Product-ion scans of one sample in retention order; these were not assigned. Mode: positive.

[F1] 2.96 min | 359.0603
163.073 = 18.4, 214.040 = 3.4, 231.210 = 5.5, 235.087 = 3.6, 253.130 = 4.2, 273.056 = 10.7, 297.061 = 7.1, 300.007 = 6.5, 301.167 = 5.2, 303.191 = 3.4, 310.121 = 4.8, 326.113 = 7.5, 338.751 = 5.0, 340.158 = 5.5, 341.053 = 5.9, 342.234 = 5.2, 343.066 = 6.1, 359.060 = 100.0

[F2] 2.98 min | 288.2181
85.024 = 11.9, 99.112 = 5.4, 131.022 = 6.0, 137.004 = 4.3, 143.087 = 5.6, 144.092 = 5.8, 145.121 = 5.8, 153.001 = 5.4, 180.987 = 5.8, 182.970 = 6.0, 229.140 = 14.7, 230.149 = 5.4, 231.135 = 6.5, 242.005 = 11.9, 260.056 = 5.0, 282.967 = 5.0, 286.194 = 6.0, 288.220 = 100.0

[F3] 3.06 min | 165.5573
84.954 = 28.1, 102.977 = 29.8, 112.034 = 42.1, 125.981 = 42.1, 126.053 = 50.9, 129.048 = 56.2, 143.993 = 64.9, 148.071 = 82.5, 149.090 = 35.1, 153.045 = 98.2, 155.041 = 100.0, 164.025 = 36.8

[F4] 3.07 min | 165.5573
84.957 = 100.0, 85.964 = 41.1, 100.060 = 37.5, 102.969 = 37.5, 125.054 = 32.2, 137.051 = 41.1, 138.007 = 28.6, 142.977 = 41.1, 143.998 = 57.1, 154.032 = 35.7, 156.954 = 28.6, 161.016 = 46.4

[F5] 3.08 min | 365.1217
103.038 = 13.5, 136.918 = 12.2, 189.085 = 24.3, 195.013 = 10.4, 199.019 = 100.0, 203.994 = 22.1, 207.088 = 12.6, 236.960 = 12.2, 243.094 = 20.3, 247.042 = 13.5, 248.063 = 16.2, 250.942 = 13.1, 255.054 = 12.2, 276.143 = 16.2, 288.985 = 13.1, 290.098 = 18.9, 299.021 = 14.4, 348.222 = 12.6

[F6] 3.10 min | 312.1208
85.023 = 15.8, 121.098 = 6.0, 123.117 = 2.8, 127.079 = 2.3, 144.097 = 4.8, 149.035 = 3.0, 149.058 = 36.3, 157.044 = 2.4, 172.948 = 2.5, 223.066 = 2.3, 229.153 = 2.3, 246.072 = 2.2, 251.125 = 10.4, 253.140 = 5.5, 254.148 = 2.5, 287.127 = 2.2, 310.201 = 57.4, 312.120 = 100.0

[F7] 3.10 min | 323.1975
75.095 = 12.2, 166.038 = 8.0, 171.094 = 5.0, 199.107 = 9.9, 213.110 = 5.8, 215.126 = 5.0, 218.916 = 6.4, 227.128 = 14.9, 237.064 = 6.1, 254.967 = 9.1, 261.109 = 8.0, 265.959 = 6.4, 294.108 = 5.0, 299.916 = 7.5, 304.158 = 5.0, 312.924 = 5.8, 318.982 = 6.6, 323.196 = 100.0

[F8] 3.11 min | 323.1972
142.946 = 6.7, 165.082 = 7.6, 170.993 = 8.5, 171.064 = 7.3, 180.930 = 8.7, 213.126 = 15.5, 214.132 = 6.4, 227.140 = 8.2, 228.131 = 7.9, 232.998 = 7.0, 241.155 = 10.5, 259.055 = 12.0, 267.082 = 6.7, 287.220 = 7.9, 293.029 = 7.3, 321.161 = 6.7, 321.238 = 11.1, 323.199 = 100.0

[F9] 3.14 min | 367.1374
129.093 = 4.0, 149.057 = 3.6, 167.082 = 5.3, 181.006 = 4.2, 191.105 = 4.9, 192.105 = 3.8, 199.020 = 44.4, 200.035 = 5.6, 209.102 = 6.2, 247.042 = 5.1, 260.926 = 4.0, 272.115 = 4.0, 301.994 = 5.1, 343.681 = 3.6, 363.708 = 4.0, 365.016 = 4.0, 365.140 = 100.0, 367.138 = 50.2

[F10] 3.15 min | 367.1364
181.010 = 7.1, 199.020 = 13.7, 234.961 = 3.1, 283.133 = 3.6, 307.207 = 3.5, 365.137 = 100.0, 365.183 = 3.1, 367.138 = 18.9

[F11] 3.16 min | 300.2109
85.022 = 100.0, 127.092 = 48.3, 134.067 = 50.0, 139.105 = 55.0, 157.123 = 65.0, 160.031 = 60.0, 176.943 = 46.7, 181.037 = 45.0, 198.997 = 46.7, 205.123 = 60.0, 213.045 = 45.0, 241.113 = 61.7, 241.135 = 70.0, 260.102 = 58.4, 272.977 = 65.0, 276.982 = 45.0, 280.022 = 53.3, 281.226 = 48.3

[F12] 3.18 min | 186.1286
75.021 = 7.0, 77.000 = 6.8, 79.016 = 5.4, 93.035 = 5.6, 121.020 = 4.4, 127.090 = 18.5, 128.102 = 6.6, 130.960 = 5.9, 163.010 = 13.4, 163.113 = 100.0, 168.107 = 7.7, 181.125 = 12.4, 186.127 = 20.8

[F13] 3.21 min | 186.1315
84.958 = 7.3, 89.037 = 7.6, 136.951 = 5.2, 140.941 = 5.5, 144.991 = 12.2, 145.102 = 41.3, 156.037 = 10.3, 161.940 = 5.8, 163.113 = 100.0, 164.116 = 5.5, 167.045 = 8.5, 181.125 = 24.9, 182.121 = 9.4

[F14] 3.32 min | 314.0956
85.023 = 3.9, 105.030 = 18.1, 144.102 = 8.2, 149.057 = 81.0, 150.058 = 13.2, 153.124 = 5.1, 157.046 = 4.0, 171.122 = 3.8, 185.058 = 4.4, 194.963 = 3.9, 254.150 = 5.3, 255.113 = 5.8, 255.156 = 28.1, 256.120 = 4.8, 275.131 = 3.9, 282.116 = 5.2, 287.140 = 4.4, 314.096 = 100.0

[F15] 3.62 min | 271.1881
94.056 = 4.9, 152.946 = 4.4, 154.942 = 7.3, 159.013 = 4.2, 178.991 = 4.2, 180.997 = 3.3, 191.995 = 6.2, 206.928 = 5.3, 209.047 = 3.7, 210.968 = 3.3, 215.096 = 4.9, 249.098 = 5.1, 250.036 = 5.3, 255.210 = 3.8, 269.152 = 4.6, 271.189 = 100.0

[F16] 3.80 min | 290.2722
90.971 = 38.4, 99.979 = 30.1, 105.029 = 27.4, 164.927 = 42.5, 223.001 = 21.9, 229.040 = 30.1, 233.076 = 21.9, 242.244 = 100.0, 243.253 = 23.3, 245.134 = 57.5, 261.027 = 45.2, 273.149 = 24.7

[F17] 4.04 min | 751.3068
236.952 = 8.0, 337.092 = 6.6, 416.899 = 6.6, 437.195 = 100.0, 438.140 = 13.5, 438.196 = 15.6, 547.966 = 5.9, 591.027 = 10.4, 596.002 = 5.9, 598.867 = 6.2, 602.032 = 8.7, 639.069 = 8.7, 640.708 = 6.9, 647.074 = 10.1, 661.981 = 7.3, 690.800 = 5.9, 706.974 = 9.4, 722.821 = 6.9

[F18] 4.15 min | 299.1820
157.085 = 7.4, 171.110 = 8.0, 180.059 = 8.9, 209.000 = 4.9, 213.115 = 6.8, 235.956 = 8.6, 238.922 = 9.2, 247.856 = 4.9, 257.244 = 5.5, 258.248 = 7.7, 265.002 = 8.0, 265.958 = 8.3, 272.968 = 6.5, 274.894 = 6.5, 276.990 = 6.8, 297.242 = 5.5, 299.182 = 100.0

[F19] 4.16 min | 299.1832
170.962 = 3.1, 189.864 = 4.7, 235.201 = 3.3, 248.945 = 5.3, 248.989 = 4.5, 249.966 = 5.4, 261.085 = 4.7, 270.094 = 4.9, 273.186 = 3.1, 283.130 = 3.4, 283.177 = 7.1, 292.805 = 3.1, 299.184 = 100.0

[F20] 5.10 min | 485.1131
132.978 = 2.8, 140.900 = 2.6, 226.040 = 3.9, 282.032 = 3.6, 283.051 = 3.1, 297.071 = 4.4, 301.085 = 2.2, 346.116 = 2.6, 365.150 = 3.6, 367.266 = 2.2, 423.129 = 3.2, 438.994 = 2.2, 441.230 = 2.8, 450.810 = 3.0, 467.809 = 2.2, 483.256 = 2.6, 485.116 = 100.0

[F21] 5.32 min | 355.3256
75.022 = 7.8, 77.001 = 6.8, 78.004 = 6.2, 85.043 = 6.2, 95.016 = 10.1, 117.086 = 6.5, 127.093 = 7.5, 131.084 = 16.6, 147.073 = 10.7, 209.085 = 9.8, 313.293 = 40.4, 331.302 = 100.0, 332.303 = 31.9, 332.894 = 14.7, 349.313 = 8.1, 350.321 = 6.2, 353.292 = 9.4, 355.325 = 15.6

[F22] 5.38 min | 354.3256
75.021 = 14.3, 76.999 = 15.9, 95.009 = 13.7, 97.097 = 8.8, 129.062 = 9.1, 131.088 = 29.0, 147.067 = 9.1, 147.083 = 27.4, 239.209 = 11.0, 289.270 = 10.1, 295.272 = 10.4, 310.309 = 10.1, 313.287 = 18.9, 314.282 = 13.7, 325.357 = 8.5, 329.285 = 11.0, 331.302 = 100.0, 332.321 = 15.2

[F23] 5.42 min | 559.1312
151.145 = 1.2, 158.932 = 1.1, 163.977 = 1.1, 223.063 = 4.2, 225.063 = 2.4, 228.034 = 1.1, 283.045 = 1.1, 298.078 = 1.4, 299.065 = 2.0, 355.089 = 2.0, 357.068 = 2.4, 358.065 = 1.8, 371.110 = 2.6, 372.102 = 4.1, 373.101 = 6.5, 374.096 = 3.9, 492.168 = 1.1, 559.132 = 100.0

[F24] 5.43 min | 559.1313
126.061 = 1.8, 223.065 = 4.1, 225.060 = 1.8, 276.943 = 1.4, 281.919 = 1.3, 300.056 = 1.8, 301.065 = 1.3, 302.062 = 1.4, 355.075 = 3.1, 356.081 = 2.3, 357.070 = 10.4, 358.067 = 2.4, 371.094 = 1.8, 372.099 = 1.9, 373.103 = 5.4, 374.099 = 1.7, 376.107 = 1.4, 559.131 = 100.0

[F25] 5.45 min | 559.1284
122.933 = 5.2, 223.070 = 8.5, 225.050 = 5.2, 286.010 = 4.9, 307.266 = 4.7, 340.118 = 4.4, 357.061 = 13.7, 373.094 = 13.4, 380.879 = 5.7, 414.747 = 8.0, 466.999 = 6.5, 480.821 = 6.2, 483.113 = 4.7, 496.239 = 4.9, 554.200 = 4.7, 556.166 = 5.4, 557.273 = 7.0, 559.129 = 100.0

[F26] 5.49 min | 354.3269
75.022 = 13.2, 77.001 = 13.5, 115.960 = 7.8, 129.089 = 6.9, 131.082 = 13.8, 132.088 = 16.4, 242.194 = 8.0, 245.218 = 8.3, 295.279 = 13.2, 310.311 = 7.8, 313.295 = 36.5, 325.197 = 7.2, 329.284 = 6.9, 330.255 = 7.5, 331.301 = 100.0, 332.308 = 19.0, 339.239 = 6.9, 349.321 = 10.3

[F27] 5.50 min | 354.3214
75.019 = 13.8, 111.113 = 8.6, 131.086 = 14.9, 147.082 = 10.5, 156.986 = 10.5, 245.229 = 7.6, 295.284 = 11.4, 311.262 = 7.3, 313.289 = 21.6, 331.307 = 100.0, 332.306 = 16.8, 333.323 = 8.9, 336.258 = 9.5, 349.282 = 7.6, 349.311 = 13.5, 351.322 = 12.2, 352.252 = 9.7, 354.321 = 32.7

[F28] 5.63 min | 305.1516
80.945 = 56.7, 91.048 = 43.2, 139.049 = 91.9, 193.901 = 56.7, 253.902 = 100.0, 264.898 = 100.0, 268.237 = 62.2, 280.902 = 45.9, 289.048 = 51.3, 301.902 = 43.2

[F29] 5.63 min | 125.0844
98.959 = 36.5, 115.960 = 54.1, 116.969 = 100.0, 117.955 = 36.5

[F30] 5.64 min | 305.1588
80.943 = 5.2, 90.976 = 11.4, 125.089 = 6.5, 149.098 = 10.1, 155.082 = 9.1, 169.099 = 10.1, 193.872 = 8.8, 216.885 = 9.4, 250.891 = 9.1, 263.892 = 8.4, 264.886 = 6.8, 286.927 = 5.8, 298.906 = 6.8, 300.920 = 7.8, 302.081 = 6.2, 303.155 = 14.9, 303.204 = 8.4, 305.157 = 100.0

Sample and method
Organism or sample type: Homo sapiens
Acquired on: maXis
Clinical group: healthy
Material: urine
Dataset: DrugMetabolism
